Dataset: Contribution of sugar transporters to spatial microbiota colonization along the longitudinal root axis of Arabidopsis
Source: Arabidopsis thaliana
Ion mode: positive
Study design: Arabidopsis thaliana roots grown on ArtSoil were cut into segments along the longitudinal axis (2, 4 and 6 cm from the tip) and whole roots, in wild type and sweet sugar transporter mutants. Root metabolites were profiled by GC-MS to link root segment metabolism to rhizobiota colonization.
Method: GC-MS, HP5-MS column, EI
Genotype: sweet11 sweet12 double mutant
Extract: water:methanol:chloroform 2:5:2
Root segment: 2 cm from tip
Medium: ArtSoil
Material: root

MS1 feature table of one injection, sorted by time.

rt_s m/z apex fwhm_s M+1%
307 179.9 1.5e3 1 -
307 160.0 2.3e3 1 -
307 161.0 1.3e3 2 -
308 89.0 6.3e3 2 -
308 144.0 2.0e3 2 -
308 103.0 9.0e3 2 -
308 136.0 6.4e3 2 -
308 119.0 5.8e3 2 -
308 116.0 3.6e3 2 -
308 117.0 9.4e3 2 -
308 115.0 9.3e3 2 -
308 102.0 6.2e3 2 -
308 86.9 6.1e3 2 -
308 105.0 5.2e3 2 -
308 109.0 4.2e3 2 -
308 120.0 2.6e3 2 -
308 68.0 2.2e3 2 -
308 145.0 1.3e3 3 -
308 121.0 9.2e3 1 17
308 139.0 8.3e3 1 -
308 96.8 6.7e3 2 -
308 123.0 4.1e3 1 -
308 125.0 2.1e3 2 -
308 113.0 5.4e3 1 -
308 85.0 5.2e3 1 -
308 114.0 4.4e3 1 -
308 84.0 4.1e3 1 -
308 175.0 3.4e3 1 -
308 129.0 3.0e3 3 -
308 98.0 2.1e3 2 -
309 237.0 2.0e3 1 21
311 84.0 2.7e3 2 -
311 142.0 1.4e3 2 -
312 221.0 2.6e3 2 -
312 235.0 1.5e3 1 21
314 99.0 1.5e3 2 -
314 173.0 3.1e3 1 19
315 105.0 4.7e3 2 -
315 178.0 2.5e3 1 -
318 204.1 7.8e3 1 21
318 189.0 3.2e3 2 -
319 129.0 2.1e3 2 -
319 91.0 1.1e4 2 -
319 90.0 9.2e3 1 -
319 100.0 7.0e3 2 -
319 97.0 4.5e3 2 -
319 112.0 4.1e3 1 -
319 116.0 3.5e3 2 -
319 198.0 3.1e3 1 -
319 92.0 3.1e3 2 -
319 62.0 2.0e3 2 -
319 228.0 1.8e3 1 -
320 220.0 2.0e3 1 -
321 123.0 9.2e3 1 -
321 156.0 7.8e3 1 -
321 61.0 5.8e3 3 -
321 96.0 5.7e3 2 -
321 90.0 5.7e3 2 -
321 87.0 4.9e3 3 -
321 105.0 4.9e3 3 -
321 124.0 3.1e3 2 -
321 102.0 3.1e3 3 -
321 181.0 2.4e3 1 -
321 94.9 1.4e3 3 -
321 104.0 1.1e4 1 -
321 177.1 9.8e3 1 19
321 216.0 8.6e3 1 15
321 125.0 8.5e3 1 -
321 137.0 6.3e3 1 14
321 231.0 4.1e3 1 16
321 111.0 2.2e3 2 -
321 121.0 1.9e3 1 -
321 83.0 1.8e3 2 -
322 228.0 1.9e3 1 -
323 101.0 3.7e3 8 -
323 115.0 3.6e3 4 -
324 207.0 8.8e3 2 20
324 177.0 2.5e3 2 -
324 205.0 1.1e4 1 -
324 265.0 9.1e3 1 25
324 189.0 4.7e3 1 -
324 159.1 4.6e3 2 -
324 249.0 4.5e3 1 -
324 206.0 2.8e3 1 -
324 140.0 2.6e3 1 -
324 85.0 2.3e3 2 -
324 250.9 2.1e3 2 28
324 249.9 1.3e3 1 -
324 125.0 1.3e3 2 -
324 247.0 1.3e3 1 -
324 175.0 7.2e3 1 21
324 262.1 6.3e3 1 -
324 174.0 1.9e3 1 -
324 95.0 1.5e3 2 -
326 93.0 3.2e3 2 -
326 216.0 3.5e3 1 24
326 99.0 2.0e3 2 -
328 119.0 5.0e3 2 -
328 89.0 9.3e3 1 -
329 121.0 1.3e3 1 -
331 81.0 9.4e3 2 10
331 170.0 3.0e3 1 -
331 111.0 1.8e3 1 -
331 161.0 1.8e3 2 -
331 125.0 1.6e3 1 -
331 142.1 1.3e3 2 -
331 89.0 3.6e3 3 -
331 235.0 3.6e3 1 28
332 117.0 8.4e3 2 -
333 128.0 8.2e3 1 -
333 129.0 1.7e3 2 -
334 83.0 2.0e3 3 -
335 95.0 1.5e3 2 -
337 84.1 2.6e3 3 -
338 265.0 3.2e3 1 -
338 248.9 2.3e3 1 -
338 186.0 1.9e3 2 13
338 193.0 1.6e3 2 -
340 119.1 1.1e4 1 15
340 90.0 2.2e3 2 -
340 204.0 1.4e3 1 -
343 160.0 2.6e3 1 -
344 220.1 2.2e3 2 -
344 167.0 4.6e3 1 16
344 155.0 3.4e3 1 -
344 163.0 3.0e3 1 18
344 274.0 2.6e3 1 16
344 136.9 2.3e3 1 -
344 212.0 1.9e3 1 20
344 207.0 5.6e3 2 -
344 146.1 3.9e3 2 -
344 207.9 1.5e3 2 -
344 299.0 1.3e3 1 21
345 113.0 2.7e3 2 -
345 84.0 1.5e3 2 -
346 155.0 1.7e3 1 -
346 140.0 1.4e3 1 -
347 154.0 2.0e3 2 -
347 129.1 3.3e3 2 -
347 146.1 3.2e3 1 -
348 99.1 5.4e3 2 -
348 98.1 3.9e3 2 -
348 87.0 3.9e3 2 -
348 83.0 2.4e3 1 -
349 190.0 2.4e3 3 -
349 116.0 1.8e3 7 -
349 251.0 3.2e3 1 -
349 146.1 3.8e3 3 -
349 163.0 2.0e3 1 -
350 172.0 1.5e3 1 -
351 136.1 8.8e3 1 13
351 150.0 5.9e3 2 -
351 151.0 2.9e3 2 -
351 175.1 1.0e4 1 14
351 86.0 4.9e3 2 -
351 160.0 3.0e3 2 14
351 142.0 1.5e3 2 -
352 115.0 2.9e3 6 -
352 219.1 2.5e3 2 21
352 129.0 2.2e3 2 -
355 120.0 2.2e3 2 -
355 197.0 3.0e3 1 19
355 241.0 2.5e3 1 13
356 137.0 2.6e3 2 -
356 66.9 2.1e3 10 -
356 138.0 1.7e3 1 -
356 99.0 1.5e3 1 -
356 84.0 1.4e3 2 -
356 122.0 1.1e4 1 15
356 136.0 7.0e3 1 -
356 97.0 4.0e3 2 -
356 181.0 2.9e3 1 -
356 92.0 2.3e3 2 -
356 95.0 2.1e3 1 -
356 83.0 2.0e3 2 -
356 93.0 1.8e3 3 -
356 65.0 1.5e3 2 -
356 98.0 1.5e3 2 -
356 112.0 1.9e3 1 -
358 211.0 1.5e3 1 -
358 279.1 1.1e4 1 27
358 193.0 5.1e3 1 18
358 247.0 4.6e3 1 -
358 189.0 4.5e3 1 -
358 263.0 3.5e3 1 -
358 265.0 3.2e3 1 29
358 176.9 2.5e3 1 -
358 205.0 2.0e3 1 -
358 247.9 1.7e3 1 -
358 248.9 1.6e3 1 19
358 203.0 1.4e3 1 -
358 123.8 1.4e3 1 -
358 154.0 4.9e3 1 -
359 154.9 1.5e3 2 -
359 115.1 4.1e3 2 -
359 113.1 3.5e3 2 -
359 71.0 3.0e3 2 -
360 171.1 3.6e3 2 11
360 87.0 3.2e3 3 -
362 99.0 1.7e3 2 -
364 174.0 7.4e3 1 14
364 89.0 1.8e3 2 -
365 228.0 5.1e3 1 -
366 95.0 1.5e3 2 -
366 128.0 4.5e3 2 -
366 97.1 4.5e3 2 -
368 151.0 8.4e3 1 16
368 166.0 2.8e3 1 16
368 71.1 5.7e3 2 -
368 85.1 3.9e3 2 -
368 84.0 1.4e3 2 -
368 113.1 2.1e3 1 -
369 174.1 8.1e3 1 20
370 189.0 6.4e3 2 -
370 192.9 5.4e3 1 22
370 176.9 3.5e3 1 -
370 265.0 3.4e3 1 26
370 140.0 2.6e3 1 -
370 96.0 2.0e3 2 -
370 247.0 5.3e3 1 29
370 263.0 4.0e3 1 23
370 136.0 2.8e3 2 12
370 145.0 2.8e3 2 -
370 205.0 2.4e3 1 -
370 203.0 1.8e3 1 -
370 210.9 1.6e3 2 -
370 164.9 1.5e3 1 -
370 299.0 1.5e3 1 -
370 108.9 1.3e3 2 -
370 67.0 1.3e3 3 -
370 187.1 3.2e3 1 19
370 108.0 2.9e3 2 -
370 104.0 2.4e3 2 -
370 256.0 1.8e3 2 -
370 135.0 7.6e3 2 -
370 142.9 3.0e3 2 -
372 175.0 2.4e3 1 -
372 88.0 1.1e4 1 -
372 101.0 5.3e3 2 -
372 102.0 4.3e3 2 -
372 193.0 4.2e3 1 -
372 115.0 3.3e3 2 -
372 87.0 3.1e3 2 -
372 129.0 3.1e3 2 -
372 203.0 2.3e3 1 -
373 88.9 1.9e3 2 -
374 128.0 3.4e3 4 -
376 174.0 7.4e3 1 -
376 186.0 2.9e3 2 -
376 243.9 1.9e3 1 -
376 169.9 1.5e3 1 -
376 120.0 1.4e3 2 -
376 285.0 1.4e3 1 -
376 146.0 2.5e3 2 -
377 221.0 6.2e3 1 26
377 251.0 2.3e3 2 19
377 197.1 2.0e3 2 -
378 83.0 1.5e3 2 -
378 97.0 1.3e3 3 -
378 117.0 1.1e4 2 -
378 132.0 5.4e3 2 -
378 129.0 3.1e3 2 -
378 116.0 1.3e3 2 -
378 81.0 1.8e3 2 -
378 145.0 1.8e3 2 -
380 105.0 3.1e3 2 -
381 66.9 2.0e3 8 -
381 133.0 8.5e3 2 -
381 81.0 3.0e3 1 -
382 161.0 6.1e3 1 21
383 207.0 4.3e3 3 -
383 281.0 2.3e3 2 20
383 192.9 1.4e3 1 -
384 146.1 2.4e3 2 -
386 173.1 3.6e3 1 22
387 70.0 3.4e3 2 -
387 160.0 6.5e3 2 14
387 201.1 1.1e4 2 19
387 145.0 6.1e3 2 -
387 117.0 5.9e3 2 -
387 98.0 4.3e3 1 -
387 83.1 3.3e3 2 -
387 144.1 3.1e3 2 -
387 143.0 2.6e3 2 -
387 129.0 2.4e3 2 -
387 159.0 1.5e3 1 -
387 109.0 1.4e3 2 -
389 156.0 1.5e3 1 -
389 173.9 1.4e3 1 -
390 154.0 5.0e3 1 -
390 120.0 2.6e3 1 -
391 170.0 6.1e3 1 17
391 217.0 3.9e3 1 20
391 102.0 2.3e3 2 -
394 173.0 2.2e3 1 -
396 280.0 1.7e3 2 -
397 111.0 4.0e3 1 -
397 198.0 2.6e3 1 -
397 296.0 1.6e3 1 -
397 161.0 1.4e3 1 -
397 117.0 1.1e4 1 -
397 145.1 1.0e4 2 -
397 159.0 9.2e3 1 -
397 129.0 7.4e3 1 -
397 115.0 5.8e3 2 -
397 143.0 4.7e3 2 -
397 109.0 4.3e3 1 -
397 70.0 4.3e3 2 -
397 173.0 3.3e3 1 19
397 66.9 2.4e3 3 -
397 144.0 2.2e3 1 -
397 113.0 6.4e3 2 16
397 160.0 4.4e3 2 -
397 187.1 2.3e3 3 -
397 95.0 1.5e3 2 -
397 99.0 1.4e3 2 -
397 71.1 4.9e3 2 -
397 85.1 3.2e3 2 -
400 137.0 1.7e3 2 -
400 152.0 8.5e3 1 -
400 133.0 6.8e3 2 -
400 153.0 2.6e3 1 -
400 274.0 6.5e3 1 18
400 81.0 2.4e3 2 -
400 177.0 1.7e3 1 -
400 177.9 1.4e3 1 -
400 174.0 1.3e3 2 -
400 89.0 1.9e3 2 -
400 83.0 1.4e3 2 -
400 112.1 1.4e3 2 -
401 119.0 1.8e3 3 -
401 100.0 6.6e3 1 -
401 218.1 5.9e3 1 22
401 94.0 3.7e3 1 -
401 115.0 3.7e3 3 -
401 191.0 3.5e3 2 -
401 128.0 2.6e3 2 -
401 101.8 2.5e3 2 -
401 87.9 2.5e3 2 -
401 114.0 2.4e3 1 -
401 87.1 2.3e3 2 -
401 98.0 2.0e3 2 -
401 101.0 1.9e3 2 -
401 86.0 2.6e3 2 -
402 204.1 4.9e3 1 16
402 71.0 2.8e3 2 -
404 146.1 2.4e3 4 -
407 155.0 2.5e3 1 -
411 120.0 1.5e3 3 -
411 214.0 2.7e3 2 26
411 155.0 9.6e3 2 18
411 221.1 4.8e3 2 -
411 208.9 1.3e3 2 21
411 240.0 1.0e4 1 17
411 225.0 9.7e3 1 22
411 332.0 5.4e3 2 33
411 278.1 5.0e3 1 28
411 88.0 4.2e3 2 -
411 205.0 4.1e3 2 -
411 151.0 1.9e3 1 -
411 222.0 1.4e3 2 -
412 103.1 7.9e3 2 -
412 204.1 6.4e3 1 -
412 176.0 3.8e3 2 -
412 104.0 2.8e3 2 -
412 86.0 2.7e3 2 -
412 105.0 5.6e3 2 -
412 70.0 3.2e3 2 -
412 113.0 2.2e3 2 -
412 124.1 1.1e4 1 15
412 122.1 9.8e3 2 -
412 81.1 8.8e3 2 -
412 138.1 8.5e3 2 -
412 95.1 8.3e3 2 -
412 141.1 7.0e3 1 -
412 123.1 6.7e3 2 -
412 94.1 6.0e3 2 -
412 111.1 5.3e3 1 -
412 112.0 5.0e3 1 -
412 68.1 4.6e3 2 -
412 71.1 3.5e3 2 -
412 100.0 2.5e3 2 -
412 109.0 2.5e3 2 -
412 114.0 2.4e3 2 -
412 65.0 2.2e3 2 -
412 168.1 1.4e3 2 -
412 67.0 9.2e3 2 -
412 80.0 5.7e3 2 -
412 108.0 4.4e3 2 -
412 93.0 4.2e3 2 -
412 101.0 3.4e3 2 -
412 121.1 2.7e3 2 -
415 207.0 4.7e3 2 23
415 265.0 2.4e3 1 -
415 325.1 6.7e3 1 36
415 248.9 1.7e3 2 -
415 190.9 1.7e3 2 -
415 228.0 9.3e3 1 17
415 129.0 3.2e3 2 -
416 124.1 9.8e3 1 -
